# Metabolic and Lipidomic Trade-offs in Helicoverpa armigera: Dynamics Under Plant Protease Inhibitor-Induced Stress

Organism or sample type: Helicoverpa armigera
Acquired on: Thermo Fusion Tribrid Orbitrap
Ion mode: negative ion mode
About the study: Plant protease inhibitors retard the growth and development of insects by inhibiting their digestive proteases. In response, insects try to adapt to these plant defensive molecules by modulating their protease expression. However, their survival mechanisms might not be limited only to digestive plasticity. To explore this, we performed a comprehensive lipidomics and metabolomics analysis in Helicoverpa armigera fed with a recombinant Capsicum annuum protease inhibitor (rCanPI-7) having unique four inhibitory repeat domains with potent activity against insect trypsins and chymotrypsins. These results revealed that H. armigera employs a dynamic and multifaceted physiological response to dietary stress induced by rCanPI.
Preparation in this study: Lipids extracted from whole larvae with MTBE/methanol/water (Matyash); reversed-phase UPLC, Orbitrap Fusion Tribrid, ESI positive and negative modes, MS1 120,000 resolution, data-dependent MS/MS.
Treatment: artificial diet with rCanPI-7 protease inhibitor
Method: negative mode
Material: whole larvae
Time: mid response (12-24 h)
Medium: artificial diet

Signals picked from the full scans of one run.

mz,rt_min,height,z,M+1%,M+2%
854.5076,12.42,1.0e4,-,-,-
1047.5491,12.42,1.0e4,-,-,-
844.6523,12.45,9.0e4,1,51,-
608.5636,12.45,7.2e4,-,-,-
614.5288,12.45,5.1e4,1,46,29
784.5872,12.45,3.2e4,1,49,-
620.5628,12.45,2.6e4,1,39,-
686.5953,12.45,1.9e4,-,-,-
1000.5102,12.45,1.4e4,-,-,-
840.6121,12.45,1.3e4,-,-,-
741.5926,12.45,1.3e4,-,-,-
692.5460,12.45,1.0e4,-,-,-
902.7460,12.45,1.0e4,-,-,-
754.5459,12.51,4.5e4,-,-,-
395.3897,12.51,2.5e4,-,-,-
626.5288,12.51,2.1e4,-,-,-
696.5790,12.51,1.6e4,-,-,-
934.5368,12.51,1.4e4,-,-,-
613.5059,12.51,1.4e4,-,-,-
754.5373,12.54,4.7e4,-,-,-
563.5054,12.54,2.9e4,1,36,-
639.5215,12.54,2.7e4,1,40,-
754.6178,12.54,2.5e4,-,-,-
1026.5256,12.56,5.4e4,1,45,-
467.4474,12.56,4.8e4,1,30,-
889.6272,12.56,4.5e4,1,53,15
866.5518,12.56,3.9e4,1,45,-
665.5372,12.56,3.5e4,1,56,-
655.5089,12.56,2.5e4,1,49,-
938.5921,12.56,2.3e4,-,-,-
1094.5140,12.56,2.1e4,-,-,-
980.5846,12.56,2.0e4,1,65,-
948.5163,12.56,1.8e4,-,-,-
1005.5762,12.56,1.8e4,-,-,-
814.5318,12.56,1.6e4,-,-,-
912.5969,12.59,6.9e4,1,46,16
799.5684,12.59,4.8e4,-,-,-
610.5782,12.59,4.1e4,1,40,-
616.5449,12.59,2.5e4,1,33,-
473.2834,12.59,1.8e4,-,-,-
882.5861,12.59,1.3e4,-,-,-
957.6137,12.59,1.2e4,-,-,-
609.5120,12.59,1.1e4,-,-,-
1016.5010,12.59,1.1e4,-,-,-
834.5784,12.59,1.1e4,-,-,-
840.5741,12.62,5.3e4,1,54,17
724.5725,12.62,5.0e4,1,54,-
814.5515,12.62,3.7e4,1,45,40
1028.5410,12.62,3.3e4,-,-,-
828.6585,12.62,2.1e4,1,74,-
743.5629,12.62,1.3e4,-,-,-
883.5423,12.62,1.1e4,-,-,-
670.5558,12.65,6.6e4,1,47,23
960.5540,12.65,6.2e4,1,53,-
700.6113,12.65,5.2e4,1,45,-
748.5726,12.65,4.6e4,-,-,-
846.6667,12.65,4.3e4,1,60,-
634.5790,12.65,2.6e4,1,33,-
908.5627,12.65,1.7e4,1,64,-
950.5265,12.65,1.3e4,-,-,-
723.5256,12.65,1.3e4,1,70,-
650.5738,12.68,7.0e4,1,47,-
658.5558,12.68,5.0e4,1,48,31
736.5722,12.68,3.2e4,1,53,-
976.7374,12.68,3.1e4,1,61,-
622.5781,12.68,2.0e4,1,47,-
874.5801,12.71,7.5e4,1,47,12
901.6260,12.71,5.6e4,1,61,-
780.5923,12.71,5.4e4,1,62,-
833.5640,12.71,2.5e4,-,-,-
1002.7544,12.71,2.4e4,1,72,-
969.6147,12.71,1.8e4,1,57,-
1029.5446,12.71,1.5e4,-,-,-
1190.7694,12.71,1.5e4,-,-,-
451.4526,12.71,1.4e4,-,-,-
208.1515,12.71,1.2e4,-,-,-
706.5615,12.74,3.5e4,1,48,-
942.5670,12.74,2.7e4,-,-,-
866.5902,12.74,2.6e4,1,54,-
801.5210,12.74,1.2e4,-,-,-
1007.7333,12.74,1.1e4,-,-,-
592.5670,12.74,9.6e3,-,-,-
913.6268,12.77,7.3e4,1,47,12
744.5925,12.77,4.0e4,1,51,-
836.5780,12.77,1.4e4,-,-,-
758.5710,12.77,1.1e4,-,-,-
710.5952,12.77,1.1e4,-,-,-
666.6049,12.77,1.0e4,-,-,-
768.5922,12.80,7.8e4,1,49,-
527.4475,12.80,7.2e4,1,37,-
832.6553,12.80,3.0e4,-,-,-
884.6015,12.83,4.0e4,-,-,-
958.5552,12.83,3.0e4,1,64,-
981.6140,12.83,2.4e4,-,-,-
1026.5438,12.83,2.3e4,1,64,-
916.5685,12.83,1.3e4,-,-,-
934.5780,12.83,1.0e4,-,-,-
1104.5577,12.86,7.1e4,1,51,19
1007.5914,12.86,6.9e4,1,46,-
806.6377,12.86,5.9e4,-,-,-
890.5691,12.86,5.6e4,1,58,-
660.5714,12.86,3.9e4,1,49,29
861.5879,12.86,3.7e4,1,44,29
786.6025,12.86,1.7e4,-,-,-
815.6294,12.89,8.6e4,1,42,-
630.5608,12.89,6.5e4,1,50,29
793.6008,12.89,5.7e4,1,47,30
716.5976,12.89,5.3e4,1,48,24
770.6083,12.89,3.7e4,1,49,-
1075.5786,12.89,3.3e4,1,48,-
1172.5450,12.89,2.9e4,1,50,21
708.5773,12.89,2.8e4,1,50,-
952.6273,12.89,2.6e4,-,-,-
738.5869,12.89,2.5e4,-,-,-
929.5757,12.89,2.3e4,1,44,-
706.6000,12.89,1.2e4,-,-,-
952.5874,12.89,1.2e4,-,-,-
714.6268,12.92,4.8e4,1,47,-
694.6000,12.92,3.6e4,1,62,-
743.6061,12.92,3.4e4,1,38,-
636.5939,12.92,3.0e4,-,-,-
849.5987,12.92,2.4e4,-,-,-
1143.5664,12.92,2.0e4,1,56,-
817.5779,12.92,2.0e4,-,-,-
1094.5308,12.92,1.7e4,1,52,-
883.6167,12.92,1.5e4,-,-,-
824.6183,12.92,1.4e4,1,66,-
681.6229,12.92,1.1e4,-,-,-
952.7379,12.95,2.8e4,1,55,-
724.6110,12.95,2.3e4,1,60,-
1096.5282,12.95,2.1e4,1,47,-
997.5630,12.95,1.4e4,-,-,-
1020.6152,12.95,1.2e4,-,-,-
978.7533,13.01,5.3e4,1,54,-
931.7251,13.01,3.5e4,1,53,-
848.5957,13.01,3.3e4,-,-,-
641.5372,13.01,2.4e4,1,47,-
642.5601,13.01,2.0e4,-,-,-
916.5838,13.01,1.9e4,1,89,-
903.6418,13.01,1.8e4,-,-,-
812.6179,13.01,1.6e4,-,-,-
984.5713,13.01,1.4e4,1,99,110
631.5080,13.01,1.3e4,-,-,-
1065.5502,13.01,1.0e4,-,-,-
994.5984,13.04,9.2e4,1,52,19
826.5945,13.04,8.8e4,1,48,-
754.6572,13.04,8.5e4,1,41,12
835.6545,13.04,7.9e4,1,53,15
850.5945,13.04,4.3e4,1,46,-
894.5822,13.04,3.6e4,1,53,-
962.5682,13.04,2.2e4,1,45,-
918.5822,13.04,2.2e4,1,38,-
949.7280,13.04,2.1e4,-,-,-
1030.5552,13.04,1.3e4,-,-,-
1164.5157,13.04,1.0e4,-,-,-
1004.7690,13.07,3.4e4,1,72,-
1130.5732,13.07,2.7e4,1,74,-
947.7121,13.07,1.2e4,1,77,-
1052.5578,13.07,1.2e4,1,83,93
873.6284,13.10,7.6e4,1,49,16
1062.5860,13.10,5.1e4,1,56,-
744.6284,13.10,1.7e4,1,54,-
795.6172,13.10,1.6e4,-,-,-
1162.5140,13.10,1.1e4,-,-,-
1098.5419,13.10,9.9e3,-,-,-
863.6042,13.10,9.8e3,-,-,-
696.6153,13.13,7.5e4,1,49,-
708.6153,13.13,5.6e4,1,52,-
800.6185,13.13,5.5e4,-,-,-
784.6222,13.13,4.4e4,1,58,-
752.6027,13.13,4.2e4,1,56,-
941.6176,13.13,4.1e4,1,50,-
1009.6034,13.13,2.0e4,1,51,-
686.5868,13.13,1.7e4,1,52,-
771.5934,13.13,1.6e4,-,-,-
699.6344,13.13,1.5e4,-,-,-
852.6095,13.13,1.4e4,-,-,-
1198.5609,13.13,1.4e4,-,-,-
563.4661,13.13,1.3e4,-,-,-
698.5861,13.13,1.1e4,-,-,-
850.6639,13.13,1.0e4,-,-,-
740.6416,13.16,7.9e4,1,49,-
915.6421,13.16,7.4e4,1,52,-
983.6296,13.16,3.6e4,1,54,-
644.5761,13.16,2.9e4,1,51,27
701.6053,13.16,2.6e4,1,31,-
718.6128,13.16,2.5e4,-,-,-
1051.6173,13.16,1.7e4,1,67,-
730.6124,13.16,1.7e4,-,-,-
638.6088,13.16,1.5e4,-,-,-
712.6373,13.16,1.4e4,-,-,-
734.5923,13.16,1.3e4,-,-,-
1077.5919,13.16,1.3e4,-,-,-
780.5809,13.16,1.1e4,-,-,-
656.5746,13.19,6.7e4,1,51,29
843.6315,13.19,2.0e4,-,-,-
821.6122,13.19,1.4e4,-,-,-
868.6057,13.19,1.2e4,-,-,-
910.6154,13.19,1.0e4,-,-,-
837.6259,13.19,9.9e3,-,-,-
